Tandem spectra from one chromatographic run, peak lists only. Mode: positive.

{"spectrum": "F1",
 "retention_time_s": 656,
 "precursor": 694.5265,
 "peak_list": [[117.0978, 62.94], [373.2614, 59.18], [389.2711, 52.83], [402.2852, 56.01], [409.2985, 47.00], [431.3087, 100.00], [460.3319, 49.63], [467.3347, 45.14], [489.8527, 55.08], [692.8361, 57.32]]}

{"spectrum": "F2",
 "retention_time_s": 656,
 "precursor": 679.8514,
 "peak_list": [[117.0981, 63.23], [313.2179, 59.13], [380.2695, 54.05], [409.2929, 93.55], [438.3129, 100.00], [447.3189, 62.26], [467.3358, 57.62], [467.8374, 59.67], [496.3614, 59.13], [525.3824, 55.27]]}

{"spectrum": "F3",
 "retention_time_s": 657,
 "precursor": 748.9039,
 "peak_list": [[417.2916, 20.86], [447.3191, 21.39], [475.3312, 27.34], [496.3587, 19.54], [503.3508, 16.89], [701.5234, 97.36], [701.8569, 100.00], [702.1883, 82.42], [702.5246, 34.77], [746.5701, 17.93]]}

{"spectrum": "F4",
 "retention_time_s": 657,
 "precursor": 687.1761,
 "peak_list": [[389.2722, 1.36], [438.3097, 2.11], [447.3167, 2.17], [467.3358, 1.27], [496.3600, 1.65], [505.3656, 1.20], [621.4545, 1.35], [679.4995, 1.41], [685.4932, 2.50], [687.1762, 100.00]]}

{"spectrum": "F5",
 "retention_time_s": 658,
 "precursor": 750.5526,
 "peak_list": [[388.2578, 1.38], [389.2739, 1.64], [405.2673, 1.61], [417.2847, 2.00], [505.3629, 1.65], [686.8472, 1.72], [701.5182, 1.63], [701.8531, 3.39], [702.1823, 4.24], [750.5529, 100.00]]}

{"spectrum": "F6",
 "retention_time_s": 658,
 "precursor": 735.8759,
 "peak_list": [[409.2877, 2.08], [438.3083, 2.13], [540.3905, 2.56], [686.8384, 10.85], [687.1750, 16.20], [687.5082, 14.76], [687.8430, 6.77], [688.1758, 4.29], [696.7462, 2.35], [735.8761, 100.00]]}

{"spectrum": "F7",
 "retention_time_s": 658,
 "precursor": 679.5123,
 "peak_list": [[351.2431, 55.27], [389.2735, 78.81], [409.2906, 64.50], [409.7907, 65.09], [438.3125, 100.00], [438.8145, 61.28], [447.3175, 72.41], [467.3358, 79.64], [496.3587, 84.47], [505.3623, 61.43]]}

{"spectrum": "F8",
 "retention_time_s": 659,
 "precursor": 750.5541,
 "peak_list": [[409.2865, 1.74], [438.3139, 1.72], [447.3196, 2.44], [467.3372, 2.47], [562.3981, 2.37], [687.5145, 1.95], [701.5118, 2.32], [701.8534, 2.87], [702.1848, 2.88], [750.5533, 100.00]]}

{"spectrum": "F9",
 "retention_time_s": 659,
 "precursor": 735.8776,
 "peak_list": [[366.2475, 2.19], [424.2968, 3.15], [453.3195, 2.35], [482.3415, 2.48], [686.8401, 7.67], [687.1721, 9.48], [687.5113, 10.62], [687.8507, 3.32], [688.1756, 2.38], [735.8777, 100.00]]}

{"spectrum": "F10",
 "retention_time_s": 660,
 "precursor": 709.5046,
 "peak_list": [[686.8405, 100.00], [687.1750, 79.74], [687.5081, 53.61], [687.8461, 28.15], [688.1839, 11.94], [705.8477, 8.39], [706.1920, 6.88], [707.1835, 6.91], [707.7541, 8.22], [708.0018, 6.97]]}

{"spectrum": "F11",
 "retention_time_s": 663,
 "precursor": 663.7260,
 "peak_list": [[137.1205, 12.56], [349.2063, 11.46], [388.2669, 14.33], [409.7892, 23.74], [447.3050, 15.15], [493.6921, 11.46], [512.3631, 13.10], [526.3685, 11.87], [606.4227, 14.46], [663.7274, 100.00]]}

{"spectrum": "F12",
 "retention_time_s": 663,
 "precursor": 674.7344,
 "peak_list": [[108.0923, 21.86], [117.0981, 36.98], [133.0998, 18.27], [175.1471, 28.60], [351.2509, 19.75], [363.9156, 18.11], [447.3142, 16.91], [563.4055, 18.41], [623.4616, 17.67], [674.7320, 100.00]]}

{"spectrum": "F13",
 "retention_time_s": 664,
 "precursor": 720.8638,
 "peak_list": [[175.1437, 2.07], [186.1375, 1.84], [389.2683, 1.82], [402.2741, 1.83], [431.2997, 1.79], [467.3303, 2.32], [467.8351, 1.89], [489.3344, 2.16], [679.5008, 1.84], [720.8645, 100.00]]}

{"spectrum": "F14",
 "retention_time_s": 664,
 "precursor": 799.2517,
 "peak_list": [[473.3339, 5.47], [490.8347, 4.59], [686.8381, 8.59], [687.5054, 8.34], [720.8741, 5.29], [735.8680, 5.33], [736.2086, 5.69], [750.5576, 8.15], [750.8851, 7.64], [799.2544, 100.00]]}

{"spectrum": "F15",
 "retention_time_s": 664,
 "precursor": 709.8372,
 "peak_list": [[686.8410, 67.82], [687.1733, 100.00], [687.5061, 65.48], [687.8450, 30.30], [688.1766, 10.15], [706.1860, 44.24], [706.5251, 38.62], [706.8533, 54.79], [707.1887, 26.83], [707.5234, 17.07]]}

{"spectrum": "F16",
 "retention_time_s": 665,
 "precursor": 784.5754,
 "peak_list": [[388.2621, 4.25], [438.3086, 6.39], [686.8356, 8.00], [735.5416, 17.38], [735.8749, 26.27], [736.2130, 8.94], [736.5485, 6.17], [736.8700, 11.58], [768.5757, 4.09], [784.5754, 100.00]]}

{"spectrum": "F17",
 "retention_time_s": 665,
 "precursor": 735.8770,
 "peak_list": [[438.3127, 1.30], [447.3229, 1.54], [453.3187, 1.30], [453.8177, 1.27], [511.3624, 1.48], [686.8438, 1.56], [687.1793, 2.92], [687.5097, 3.83], [687.8345, 1.43], [735.8774, 100.00]]}

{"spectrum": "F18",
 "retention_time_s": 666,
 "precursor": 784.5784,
 "peak_list": [[410.7845, 3.68], [438.3067, 3.47], [686.8450, 5.17], [735.5391, 12.60], [735.8767, 19.67], [736.2122, 12.87], [736.5426, 9.40], [736.8810, 4.31], [750.5515, 3.28], [784.5786, 100.00]]}

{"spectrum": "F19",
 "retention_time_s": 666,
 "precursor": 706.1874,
 "peak_list": [[467.8351, 4.07], [679.5056, 4.82], [686.8401, 25.07], [687.1774, 24.13], [687.5074, 14.26], [702.1813, 4.60], [702.5306, 6.77], [702.8626, 4.23], [703.5129, 5.04], [706.1892, 100.00]]}

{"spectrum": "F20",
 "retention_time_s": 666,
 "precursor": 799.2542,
 "peak_list": [[432.2975, 4.28], [687.1738, 4.83], [687.5054, 4.05], [721.2206, 3.99], [735.5319, 4.24], [750.2042, 7.45], [750.5411, 5.80], [750.8984, 6.26], [778.8903, 3.82], [799.2557, 100.00]]}

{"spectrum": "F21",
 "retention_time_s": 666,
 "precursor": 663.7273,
 "peak_list": [[409.2863, 10.60], [411.2682, 16.06], [438.3122, 11.46], [462.7973, 9.21], [481.2787, 8.89], [518.3607, 9.31], [549.3724, 9.31], [554.4015, 10.82], [621.4428, 11.24], [663.7288, 100.00]]}

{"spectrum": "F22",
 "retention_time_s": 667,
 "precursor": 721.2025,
 "peak_list": [[373.2582, 1.52], [375.2572, 1.45], [380.2664, 1.64], [431.3092, 1.26], [433.3065, 1.18], [438.8128, 1.12], [460.3299, 1.19], [467.3333, 1.38], [489.3557, 1.29], [721.2040, 100.00]]}

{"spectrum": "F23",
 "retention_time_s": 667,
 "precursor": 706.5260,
 "peak_list": [[115.0817, 2.62], [186.1313, 3.16], [389.2746, 2.07], [409.2865, 3.43], [438.3146, 2.41], [525.8777, 2.08], [686.8406, 7.58], [687.1763, 4.29], [687.5120, 3.11], [706.5256, 100.00]]}

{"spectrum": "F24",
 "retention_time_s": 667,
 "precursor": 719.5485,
 "peak_list": [[115.0831, 60.74], [438.3128, 67.53], [447.3161, 67.33], [460.3289, 100.00], [489.3467, 70.12], [496.3613, 64.94], [496.8613, 60.55], [505.3642, 69.34], [665.4820, 62.55], [716.5370, 59.38]]}

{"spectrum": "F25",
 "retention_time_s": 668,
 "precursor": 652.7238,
 "peak_list": [[402.2837, 7.48], [490.8410, 10.06], [511.3580, 11.93], [542.7135, 7.57], [560.9282, 8.01], [570.9381, 7.92], [576.4187, 10.42], [597.0428, 8.01], [606.9228, 7.84], [652.7202, 100.00]]}

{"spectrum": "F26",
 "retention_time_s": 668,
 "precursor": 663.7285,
 "peak_list": [[158.9711, 8.48], [331.2252, 7.34], [409.7923, 7.95], [439.3123, 9.44], [496.3625, 13.46], [497.3614, 8.22], [599.4156, 9.00], [641.4835, 10.66], [641.7482, 7.34], [663.7332, 100.00]]}

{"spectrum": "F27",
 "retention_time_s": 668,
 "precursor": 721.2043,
 "peak_list": [[157.1327, 0.87], [389.2777, 0.97], [409.2938, 1.35], [438.3103, 1.23], [447.3247, 0.99], [467.3351, 2.06], [489.8519, 1.03], [496.3580, 1.22], [525.3812, 1.08], [721.2051, 100.00]]}

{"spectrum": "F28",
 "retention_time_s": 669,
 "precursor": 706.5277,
 "peak_list": [[371.2630, 1.90], [380.2647, 2.09], [389.2741, 4.26], [409.2927, 2.43], [447.3231, 2.75], [467.3404, 2.33], [563.4153, 1.93], [679.5029, 2.53], [687.1835, 2.93], [706.5289, 100.00]]}

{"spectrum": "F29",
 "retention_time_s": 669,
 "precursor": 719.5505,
 "peak_list": [[117.0989, 76.86], [373.2606, 62.16], [402.2830, 65.14], [433.3029, 59.23], [438.3107, 100.00], [467.3402, 57.23], [505.3660, 65.53], [518.3737, 72.46], [518.8754, 51.90], [679.4991, 54.83]]}

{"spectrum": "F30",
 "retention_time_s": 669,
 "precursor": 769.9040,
 "peak_list": [[518.3853, 3.52], [706.1940, 4.06], [706.5292, 4.10], [720.8687, 10.94], [721.1992, 19.67], [721.5347, 13.02], [721.8704, 5.08], [751.2089, 3.30], [768.0251, 3.59], [769.9059, 100.00]]}

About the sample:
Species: Mus musculus
Acquired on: maXis
Time: day after treatment: d17
Treatment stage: Post-treatment
Treatment: drinking water only (control)
Method: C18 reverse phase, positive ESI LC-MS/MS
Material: feces
